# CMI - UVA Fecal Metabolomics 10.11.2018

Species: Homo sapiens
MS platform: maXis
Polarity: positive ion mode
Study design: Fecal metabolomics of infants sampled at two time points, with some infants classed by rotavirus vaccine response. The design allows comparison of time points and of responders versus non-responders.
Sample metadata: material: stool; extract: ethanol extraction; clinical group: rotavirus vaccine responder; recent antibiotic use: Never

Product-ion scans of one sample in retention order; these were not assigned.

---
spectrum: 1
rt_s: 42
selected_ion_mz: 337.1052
ions:
  84.051: 4
  86.096: 9
  88.037: 5
  91.052: 5
  114.066: 4
  120.085: 4
  122.061: 4
  124.038: 7
  129.050: 4
  136.057: 4
  142.060: 6
  149.002: 5
  149.060: 9
  164.050: 5
  165.998: 6
  176.089: 5
  191.069: 4
  215.952: 5
  241.033: 13
  262.101: 5
  281.163: 5
  299.069: 4
  309.143: 5
  312.167: 7
  317.087: 4
  320.140: 7
  323.104: 4
  337.105: 100

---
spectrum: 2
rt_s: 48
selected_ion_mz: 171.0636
ions:
  77.023: 12
  81.029: 9
  81.071: 11
  83.077: 12
  84.960: 42
  86.066: 12
  86.094: 20
  94.037: 14
  95.049: 22
  96.057: 11
  99.043: 11
  104.068: 9
  104.879: 14
  112.091: 11
  114.069: 13
  120.025: 25
  125.002: 12
  125.986: 16
  126.016: 14
  126.054: 21
  134.960: 10
  141.034: 13
  143.997: 10
  150.049: 14
  152.056: 13
  156.044: 16
  157.069: 12
  171.061: 100

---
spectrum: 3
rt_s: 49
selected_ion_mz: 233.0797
ions:
  81.069: 13
  83.049: 13
  84.080: 13
  84.957: 21
  86.092: 12
  90.036: 12
  98.063: 16
  102.969: 13
  112.969: 13
  113.060: 13
  115.008: 13
  121.023: 14
  123.028: 13
  137.062: 12
  140.079: 22
  144.103: 22
  144.959: 21
  145.029: 15
  151.122: 17
  157.995: 13
  162.968: 18
  174.959: 14
  190.968: 12
  191.004: 19
  200.097: 12
  214.103: 14
  223.051: 12
  233.078: 100

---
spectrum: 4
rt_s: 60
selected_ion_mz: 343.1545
ions:
  105.033: 63
  106.041: 11
  110.070: 30
  120.079: 48
  121.085: 9
  125.006: 21
  130.049: 10
  142.038: 17
  150.056: 11
  153.038: 9
  157.066: 11
  160.056: 26
  162.092: 10
  163.076: 100
  164.080: 32
  165.070: 9
  166.023: 10
  166.086: 92
  167.094: 13
  171.054: 9
  179.073: 12
  192.069: 15
  200.147: 9
  223.045: 11
  229.076: 11
  322.131: 12
  326.015: 10
  341.258: 13

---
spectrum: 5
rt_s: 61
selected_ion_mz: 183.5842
ions:
  84.958: 31
  89.938: 12
  94.042: 62
  95.047: 27
  97.064: 14
  113.964: 38
  115.039: 9
  115.980: 15
  116.962: 10
  118.945: 11
  123.042: 11
  124.079: 11
  125.005: 23
  131.974: 32
  138.029: 30
  140.039: 18
  141.958: 57
  143.954: 10
  147.084: 9
  148.039: 10
  148.978: 15
  150.053: 11
  152.047: 73
  152.999: 11
  159.970: 59
  161.054: 100
  178.055: 10
  182.073: 17

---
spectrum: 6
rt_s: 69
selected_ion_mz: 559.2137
ions:
  120.080: 17
  122.058: 7
  129.104: 9
  132.043: 17
  138.054: 11
  150.057: 33
  151.038: 24
  157.990: 7
  166.085: 9
  168.068: 10
  178.051: 10
  179.035: 45
  196.066: 32
  220.067: 8
  238.073: 17
  256.078: 11
  274.092: 7
  279.104: 18
  298.090: 16
  316.105: 12
  334.119: 11
  340.104: 16
  358.117: 65
  359.118: 20
  376.127: 100
  377.126: 18
  394.131: 18
  396.147: 7

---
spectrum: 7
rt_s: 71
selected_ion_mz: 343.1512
ions:
  101.073: 9
  103.056: 12
  105.032: 63
  110.073: 16
  114.062: 6
  120.081: 57
  124.074: 8
  125.008: 9
  132.049: 5
  142.041: 11
  157.053: 7
  159.109: 6
  160.053: 6
  163.075: 100
  164.078: 22
  166.089: 57
  167.090: 9
  176.036: 5
  202.113: 6
  210.074: 9
  217.079: 7
  236.083: 8
  238.023: 8
  278.107: 6
  281.226: 6
  295.046: 5
  305.030: 6
  316.146: 5

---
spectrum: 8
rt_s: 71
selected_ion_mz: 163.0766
ions:
  78.984: 7
  81.036: 7
  82.064: 6
  83.052: 7
  84.959: 49
  85.026: 8
  91.056: 6
  94.017: 5
  102.061: 8
  102.970: 9
  103.052: 7
  105.034: 67
  112.987: 7
  115.965: 8
  117.038: 9
  118.941: 9
  120.081: 100
  120.979: 6
  121.060: 7
  125.009: 6
  128.982: 7
  135.968: 6
  141.102: 7
  143.888: 6
  147.093: 5
  150.959: 5
  159.979: 5
  163.076: 69

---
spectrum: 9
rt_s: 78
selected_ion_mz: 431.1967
ions:
  95.050: 18
  109.027: 24
  110.096: 18
  125.004: 39
  131.064: 17
  137.083: 45
  138.092: 68
  143.116: 16
  153.037: 21
  167.064: 18
  170.064: 64
  176.048: 20
  196.043: 16
  215.122: 41
  227.088: 16
  247.111: 19
  261.107: 42
  274.087: 71
  279.119: 29
  289.158: 16
  292.096: 16
  306.162: 39
  307.170: 17
  315.152: 16
  340.146: 24
  368.127: 55
  413.184: 100
  414.196: 21

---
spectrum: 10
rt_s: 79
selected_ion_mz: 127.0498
ions:
  81.038: 5
  82.033: 4
  83.049: 4
  84.045: 7
  84.959: 48
  86.974: 4
  91.939: 4
  92.011: 4
  101.056: 3
  108.907: 4
  109.030: 24
  110.024: 13
  113.025: 2
  127.048: 100

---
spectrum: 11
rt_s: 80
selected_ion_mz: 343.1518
ions:
  81.036: 6
  100.070: 7
  105.033: 56
  110.073: 16
  124.076: 7
  125.001: 6
  127.024: 5
  138.094: 9
  142.044: 18
  144.037: 10
  145.962: 5
  148.090: 5
  163.077: 100
  164.080: 11
  185.059: 5
  185.170: 9
  186.059: 9
  199.981: 10
  201.014: 8
  201.072: 6
  214.061: 7
  216.978: 5
  219.140: 6
  233.045: 5
  247.036: 6
  265.084: 6
  272.113: 6
  294.143: 7

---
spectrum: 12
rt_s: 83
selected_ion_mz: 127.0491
ions:
  80.992: 6
  81.033: 10
  81.069: 9
  83.050: 15
  84.960: 15
  85.065: 6
  90.900: 5
  102.955: 4
  102.970: 5
  109.030: 24
  109.106: 3
  110.023: 20
  111.902: 4
  119.000: 4
  127.050: 100

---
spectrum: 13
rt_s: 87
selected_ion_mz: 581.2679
ions:
  118.086: 4
  125.071: 7
  126.054: 51
  127.060: 4
  127.086: 12
  144.060: 7
  146.956: 5
  150.053: 4
  153.070: 4
  173.095: 7
  198.077: 13
  199.084: 5
  201.882: 4
  204.088: 37
  215.099: 8
  231.772: 5
  232.130: 100
  233.137: 9
  268.082: 5
  315.165: 4
  337.103: 6
  339.174: 4
  361.170: 4
  435.208: 66
  436.218: 13
  477.219: 6
  478.286: 4
  498.092: 4

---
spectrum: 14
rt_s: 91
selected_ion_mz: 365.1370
ions:
  95.058: 9
  105.031: 8
  110.072: 10
  125.021: 25
  127.028: 8
  131.050: 10
  132.042: 11
  151.088: 8
  156.138: 9
  157.025: 8
  162.074: 9
  175.032: 8
  182.086: 8
  188.094: 10
  189.101: 8
  201.125: 11
  206.006: 9
  206.999: 8
  233.078: 9
  235.142: 8
  274.110: 11
  281.150: 38
  293.124: 8
  301.069: 8
  329.169: 18
  344.034: 8
  346.191: 8
  365.139: 100

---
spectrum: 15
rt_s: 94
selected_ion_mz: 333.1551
ions:
  105.034: 15
  138.093: 7
  149.060: 100
  150.063: 11

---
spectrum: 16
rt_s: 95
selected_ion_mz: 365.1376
ions:
  79.019: 10
  85.047: 10
  91.030: 8
  100.076: 7
  105.033: 9
  110.033: 7
  125.023: 18
  136.075: 8
  153.096: 8
  154.113: 7
  159.096: 8
  188.050: 9
  190.072: 11
  199.998: 8
  201.064: 8
  203.052: 10
  217.146: 8
  229.127: 10
  249.048: 8
  257.114: 7
  281.150: 12
  309.154: 19
  318.122: 7
  329.170: 8
  345.162: 7
  346.102: 10
  347.183: 8
  365.141: 100

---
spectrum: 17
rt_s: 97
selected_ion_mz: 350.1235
ions:
  116.017: 8
  119.100: 8
  122.060: 10
  124.008: 9
  143.121: 12
  153.067: 16
  158.071: 9
  165.005: 9
  177.101: 8
  181.045: 8
  187.120: 11
  189.126: 9
  196.058: 8
  201.122: 26
  203.033: 10
  212.119: 8
  218.996: 8
  230.079: 10
  232.121: 11
  267.139: 30
  288.135: 8
  289.159: 8
  295.161: 8
  315.152: 14
  332.127: 16
  335.182: 9
  348.262: 10
  350.122: 100

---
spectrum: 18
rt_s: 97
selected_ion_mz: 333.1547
ions:
  105.034: 19
  138.091: 7
  149.060: 100
  150.065: 13
  187.146: 6

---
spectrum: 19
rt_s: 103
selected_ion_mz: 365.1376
ions:
  101.059: 7
  116.067: 13
  125.020: 11
  128.895: 6
  138.093: 6
  146.906: 7
  150.053: 7
  151.037: 9
  159.095: 8
  166.101: 7
  170.080: 8
  178.999: 7
  210.759: 7
  234.998: 9
  242.080: 8
  246.036: 7
  255.131: 7
  267.978: 7
  270.143: 7
  272.110: 7
  281.151: 9
  306.111: 8
  328.932: 8
  348.126: 14
  350.127: 7
  352.092: 7
  363.191: 8
  365.140: 100

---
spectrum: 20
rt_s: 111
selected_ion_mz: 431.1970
ions:
  96.042: 17
  109.026: 23
  110.097: 19
  121.069: 16
  125.005: 80
  136.071: 18
  137.083: 46
  138.091: 49
  139.102: 16
  153.079: 18
  170.063: 47
  185.071: 25
  215.121: 35
  223.091: 32
  224.099: 16
  228.094: 31
  245.092: 24
  261.107: 35
  274.092: 32
  292.096: 19
  306.166: 23
  307.167: 22
  315.153: 24
  355.096: 27
  368.131: 52
  413.191: 100
  429.172: 26
  431.193: 25

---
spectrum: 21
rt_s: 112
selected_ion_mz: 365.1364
ions:
  81.032: 7
  83.047: 6
  86.097: 7
  87.102: 7
  118.030: 6
  124.971: 7
  140.077: 11
  172.986: 6
  186.060: 8
  194.037: 8
  215.021: 10
  216.085: 6
  216.144: 8
  233.070: 7
  243.104: 7
  250.822: 9
  259.074: 7
  280.059: 8
  281.152: 11
  282.154: 6
  299.104: 10
  312.021: 7
  327.152: 6
  330.174: 8
  339.226: 6
  346.194: 6
  347.194: 16
  365.135: 100

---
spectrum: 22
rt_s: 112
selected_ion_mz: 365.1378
ions:
  98.058: 7
  99.043: 8
  105.037: 8
  110.976: 7
  116.075: 13
  122.062: 15
  125.021: 7
  136.040: 8
  143.126: 8
  144.067: 8
  149.108: 8
  158.098: 8
  163.083: 7
  164.086: 9
  178.063: 8
  186.076: 11
  188.091: 12
  199.023: 12
  212.143: 10
  233.086: 7
  235.106: 6
  239.066: 11
  247.105: 6
  255.977: 7
  281.150: 12
  284.127: 6
  329.178: 7
  365.134: 100

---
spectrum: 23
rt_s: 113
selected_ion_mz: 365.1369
ions:
  79.017: 9
  84.082: 9
  86.096: 10
  98.067: 9
  99.047: 9
  124.056: 11
  125.024: 8
  140.072: 8
  149.022: 11
  159.020: 8
  164.986: 9
  186.080: 16
  203.145: 8
  204.140: 9
  215.269: 10
  220.117: 8
  224.039: 8
  228.065: 8
  240.143: 8
  250.029: 8
  254.021: 8
  330.152: 8
  332.059: 13
  338.022: 8
  348.180: 16
  351.807: 11
  356.894: 8
  365.138: 100

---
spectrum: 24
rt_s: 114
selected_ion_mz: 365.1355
ions:
  118.031: 7
  122.037: 7
  122.061: 6
  126.021: 8
  132.102: 6
  163.009: 8
  167.920: 8
  188.022: 10
  188.086: 7
  197.992: 7
  204.089: 6
  215.028: 7
  216.017: 9
  217.777: 8
  219.075: 7
  230.909: 8
  243.095: 7
  265.075: 9
  273.044: 8
  288.163: 7
  309.141: 6
  317.085: 7
  329.175: 9
  346.083: 11
  348.131: 8
  351.833: 7
  355.159: 8
  365.140: 100

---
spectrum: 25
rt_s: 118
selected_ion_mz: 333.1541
ions:
  105.033: 26
  106.036: 6
  138.090: 10
  149.060: 100
  150.063: 14

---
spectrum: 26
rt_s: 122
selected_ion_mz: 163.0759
ions:
  84.959: 100
  86.955: 9
  90.946: 8
  99.042: 9
  99.078: 7
  102.972: 5
  105.033: 62
  116.975: 13
  120.980: 6
  122.056: 6
  125.948: 10
  127.073: 8
  129.086: 7
  135.089: 9
  136.953: 9
  140.061: 11
  145.012: 15
  163.078: 89

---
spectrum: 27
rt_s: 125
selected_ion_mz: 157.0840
ions:
  79.055: 9
  84.959: 22
  94.979: 9
  96.061: 11
  97.970: 8
  97.994: 11
  99.046: 25
  99.070: 14
  100.026: 17
  109.006: 15
  112.080: 7
  116.985: 5
  120.093: 11
  133.027: 12
  139.071: 5
  139.111: 19
  143.072: 7
  144.075: 15
  157.085: 100

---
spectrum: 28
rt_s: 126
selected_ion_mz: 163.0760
ions:
  84.959: 43
  90.947: 8
  94.042: 11
  98.979: 10
  99.047: 10
  101.060: 10
  101.988: 8
  102.953: 8
  105.012: 9
  105.033: 100
  106.036: 8
  109.042: 8
  116.972: 11
  128.985: 7
  137.016: 5
  140.060: 10
  145.040: 8
  146.018: 8
  163.078: 94

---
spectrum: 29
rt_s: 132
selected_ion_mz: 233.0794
ions:
  84.959: 26
  85.027: 30
  102.974: 8
  112.076: 7
  116.964: 6
  125.004: 10
  144.954: 10
  145.024: 11
  146.019: 7
  146.998: 9
  149.011: 11
  155.102: 6
  157.989: 8
  162.009: 9
  162.970: 12
  163.030: 8
  164.983: 7
  173.009: 7
  173.082: 7
  174.995: 14
  180.108: 8
  181.037: 9
  190.969: 10
  193.005: 21
  208.973: 12
  213.088: 7
  217.001: 7
  233.080: 100

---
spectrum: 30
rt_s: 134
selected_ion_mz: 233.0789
ions:
  84.961: 25
  105.034: 7
  108.079: 10
  110.069: 15
  118.981: 9
  125.008: 12
  125.985: 13
  136.079: 11
  143.999: 8
  146.973: 8
  146.993: 15
  160.991: 8
  162.972: 10
  164.032: 7
  164.969: 10
  165.005: 8
  169.032: 12
  171.097: 10
  173.077: 11
  174.992: 13
  189.147: 10
  190.967: 14
  193.008: 16
  196.101: 12
  208.964: 8
  209.063: 10
  216.129: 8
  233.081: 100

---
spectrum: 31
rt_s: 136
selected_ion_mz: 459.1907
ions:
  105.071: 17
  110.070: 31
  113.054: 20
  125.004: 92
  153.038: 33
  158.055: 21
  176.065: 45
  177.100: 39
  191.081: 20
  196.039: 21
  196.090: 20
  215.119: 33
  231.119: 19
  235.058: 18
  270.131: 22
  302.061: 19
  315.150: 57
  316.163: 25
  320.090: 25
  335.150: 18
  368.136: 27
  385.071: 18
  394.165: 18
  412.116: 42
  414.135: 100
  415.132: 26
  441.185: 40
  459.194: 83

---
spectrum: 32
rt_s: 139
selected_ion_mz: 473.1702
ions:
  123.091: 7
  124.075: 9
  129.110: 6
  136.058: 5
  137.083: 7
  138.092: 14
  151.058: 5
  165.099: 5
  166.040: 5
  176.047: 15
  203.066: 6
  260.085: 8
  269.064: 10
  270.094: 8
  315.103: 6
  315.149: 100
  316.157: 18
  318.077: 5
  319.113: 7
  337.111: 11
  337.137: 7
  364.111: 7
  369.132: 5
  372.153: 5
  409.183: 5
  410.103: 6
  428.110: 17
  471.260: 8

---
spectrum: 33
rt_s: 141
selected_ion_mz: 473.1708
ions:
  110.095: 14
  124.075: 9
  125.007: 17
  131.056: 7
  138.089: 9
  175.089: 11
  176.049: 36
  179.083: 8
  193.059: 8
  200.072: 7
  211.052: 10
  211.081: 8
  217.100: 9
  222.088: 11
  224.104: 8
  257.108: 7
  261.112: 8
  270.089: 19
  278.124: 10
  315.151: 100
  316.149: 33
  337.107: 24
  338.135: 11
  364.111: 15
  408.162: 7
  410.111: 14
  455.155: 12
  473.165: 15

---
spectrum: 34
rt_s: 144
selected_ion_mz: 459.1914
ions:
  106.112: 11
  124.074: 23
  125.005: 100
  135.094: 14
  137.083: 17
  153.038: 17
  155.083: 14
  172.044: 19
  183.058: 11
  185.073: 19
  190.076: 12
  192.000: 11
  195.075: 14
  221.091: 11
  223.094: 22
  237.117: 12
  273.092: 20
  274.095: 20
  315.152: 90
  320.085: 18
  335.160: 48
  366.132: 28
  368.145: 21
  412.112: 14
  412.184: 17
  413.202: 17
  414.130: 67
  459.196: 76

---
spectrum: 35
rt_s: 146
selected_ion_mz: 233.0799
ions:
  81.094: 11
  84.958: 17
  86.095: 34
  108.077: 10
  111.074: 10
  128.955: 11
  129.107: 11
  130.103: 13
  131.062: 10
  138.098: 10
  142.026: 10
  143.997: 20
  144.959: 18
  144.996: 14
  145.025: 11
  147.090: 10
  164.079: 14
  168.105: 11
  186.166: 11
  188.060: 15
  188.112: 16
  197.046: 15
  204.030: 11
  207.029: 17
  213.106: 18
  214.111: 27
  216.036: 12
  233.082: 100

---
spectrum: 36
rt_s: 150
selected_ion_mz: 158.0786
ions:
  94.041: 82
  95.046: 5
  96.057: 4
  105.041: 6
  125.006: 4
  126.014: 6
  127.049: 4
  131.064: 100
  132.068: 5
  139.100: 10

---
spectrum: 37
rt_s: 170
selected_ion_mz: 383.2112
ions:
  95.050: 4
  108.081: 4
  110.096: 5
  124.110: 6
  125.006: 19
  130.052: 3
  137.084: 100
  138.089: 14
  153.140: 5
  167.154: 12
  168.162: 4
  169.081: 3
  183.096: 5
  199.127: 58
  200.134: 14
  292.162: 8
  337.218: 14
  383.212: 7

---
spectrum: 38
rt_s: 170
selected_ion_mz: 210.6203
ions:
  93.069: 5
  94.041: 24
  99.044: 5
  105.034: 7
  107.085: 4
  123.087: 3
  149.059: 11
  151.110: 3
  153.091: 8
  177.066: 5
  188.091: 100
  191.083: 12
  192.089: 5
  193.095: 7
  207.113: 4

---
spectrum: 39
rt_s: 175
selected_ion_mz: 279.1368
ions:
  94.041: 100
  95.047: 17
  96.057: 4
  125.005: 8
  125.056: 6
  125.071: 7
  126.013: 6
  130.058: 4
  139.054: 10
  139.099: 30
  151.087: 11
  153.102: 5
  154.050: 4
  157.077: 4
  158.077: 4
  162.057: 41
  170.065: 4
  171.073: 5
  171.103: 4
  183.078: 4
  185.087: 14
  189.112: 6
  190.104: 11
  197.093: 16
  199.108: 4
  202.106: 4
  227.128: 12
  245.138: 16

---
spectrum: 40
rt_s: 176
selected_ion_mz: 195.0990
ions:
  94.041: 100
  95.045: 8
  126.014: 5
  152.069: 3
  180.091: 4
  191.082: 32
  192.087: 9
  193.098: 12
  195.099: 50

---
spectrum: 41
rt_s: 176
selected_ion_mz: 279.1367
ions:
  94.041: 100
  95.047: 20
  97.101: 5
  105.071: 4
  107.087: 5
  123.092: 5
  125.006: 13
  125.057: 5
  125.098: 6
  126.012: 11
  127.019: 6
  130.055: 7
  131.065: 7
  139.054: 11
  139.100: 28
  139.124: 8
  151.086: 10
  157.080: 5
  162.057: 41
  170.065: 5
  171.103: 5
  185.090: 12
  189.115: 8
  190.108: 10
  197.094: 8
  227.129: 19
  231.080: 4
  245.138: 20

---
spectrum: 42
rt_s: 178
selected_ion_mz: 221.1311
ions:
  81.034: 4
  94.041: 85
  95.046: 13
  96.055: 4
  125.004: 8
  125.106: 9
  126.013: 14
  131.062: 4
  139.100: 13
  140.062: 100
  141.064: 4
  146.108: 4
  147.069: 6
  153.102: 32
  163.093: 23
  169.079: 5
  171.071: 5
  187.094: 5
  197.169: 7

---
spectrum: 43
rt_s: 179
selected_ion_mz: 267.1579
ions:
  85.066: 3
  93.069: 7
  94.041: 8
  95.049: 9
  97.066: 3
  99.080: 3
  105.069: 3
  107.086: 3
  120.080: 3
  125.007: 8
  125.063: 3
  126.015: 4
  135.079: 4
  138.038: 4
  150.057: 3
  153.049: 4
  167.066: 3
  167.107: 3
  185.079: 3
  188.079: 3
  207.135: 3
  209.050: 4
  209.120: 8
  227.065: 3
  245.070: 3
  249.117: 6
  249.147: 5
  267.158: 100

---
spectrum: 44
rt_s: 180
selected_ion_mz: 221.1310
ions:
  81.033: 9
  91.051: 6
  94.041: 100
  95.047: 11
  98.085: 5
  122.064: 5
  125.006: 19
  125.108: 14
  126.011: 8
  131.065: 5
  135.083: 6
  139.099: 11
  140.063: 77
  147.075: 9
  149.070: 5
  151.077: 6
  153.102: 24
  154.086: 6
  161.068: 8
  163.093: 11
  169.085: 6
  171.066: 7
  172.102: 5
  185.074: 8
  186.083: 10
  197.092: 5
  197.165: 7
  201.107: 8

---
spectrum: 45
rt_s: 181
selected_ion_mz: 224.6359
ions:
  81.032: 3
  94.041: 37
  95.049: 10
  125.005: 9
  126.012: 3
  139.055: 4
  164.081: 3
  177.066: 13
  188.092: 6
  193.098: 4
  202.107: 100
  203.105: 6
  204.095: 3
  223.132: 9

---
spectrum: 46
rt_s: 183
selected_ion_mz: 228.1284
ions:
  94.041: 12
  114.056: 8
  125.006: 4
  126.055: 9
  139.099: 3
  140.068: 5
  147.070: 13
  175.102: 4
  182.118: 100
  183.122: 13

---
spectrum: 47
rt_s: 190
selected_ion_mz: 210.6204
ions:
  81.033: 5
  94.041: 31
  95.049: 26
  99.044: 4
  99.080: 6
  105.033: 52
  106.037: 4
  125.006: 9
  139.053: 3
  149.060: 100
  150.063: 6
  151.084: 4
  158.063: 8
  164.108: 3
  179.085: 6
  183.059: 14
  188.092: 71
  189.093: 3

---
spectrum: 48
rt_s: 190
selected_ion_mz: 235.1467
ions:
  85.064: 16
  94.041: 100
  95.047: 18
  99.080: 6
  102.037: 6
  124.079: 10
  125.005: 31
  125.071: 34
  126.013: 7
  130.057: 11
  138.091: 13
  139.054: 63
  139.099: 11
  140.062: 6
  147.070: 14
  151.087: 10
  154.078: 62
  155.144: 15
  162.085: 10
  170.101: 7
  175.101: 20
  176.048: 15
  177.108: 13
  180.092: 7
  183.058: 10
  184.066: 14
  185.075: 24
  198.134: 6

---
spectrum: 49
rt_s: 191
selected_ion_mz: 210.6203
ions:
  81.034: 6
  91.055: 4
  94.041: 38
  95.048: 19
  99.045: 4
  99.080: 6
  105.034: 81
  106.036: 4
  109.058: 4
  125.005: 20
  125.071: 8
  125.095: 3
  126.038: 5
  137.074: 3
  149.061: 100
  150.064: 7
  151.051: 7
  151.087: 4
  151.113: 5
  153.091: 3
  163.113: 5
  164.106: 7
  179.084: 4
  183.061: 9
  188.091: 49
  189.090: 3
  191.109: 7
  207.059: 3

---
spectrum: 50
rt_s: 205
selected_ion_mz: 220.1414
ions:
  75.039: 5
  77.022: 9
  81.033: 11
  94.041: 40
  95.049: 100
  96.052: 11
  100.052: 20
  105.041: 25
  106.045: 3
  109.040: 5
  110.098: 5
  115.032: 6
  117.048: 3
  121.082: 3
  125.005: 69
  126.011: 6
  127.001: 3
  138.091: 27
  149.070: 7
  153.039: 4
  162.081: 5
  170.063: 5
  184.053: 5
  205.134: 10
  207.151: 6

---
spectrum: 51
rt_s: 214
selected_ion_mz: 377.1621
ions:
  105.033: 6
  160.991: 12
  179.002: 15
  197.012: 12
  197.084: 10
  206.088: 8
  215.023: 10
  258.102: 100
  259.106: 6
  295.087: 5
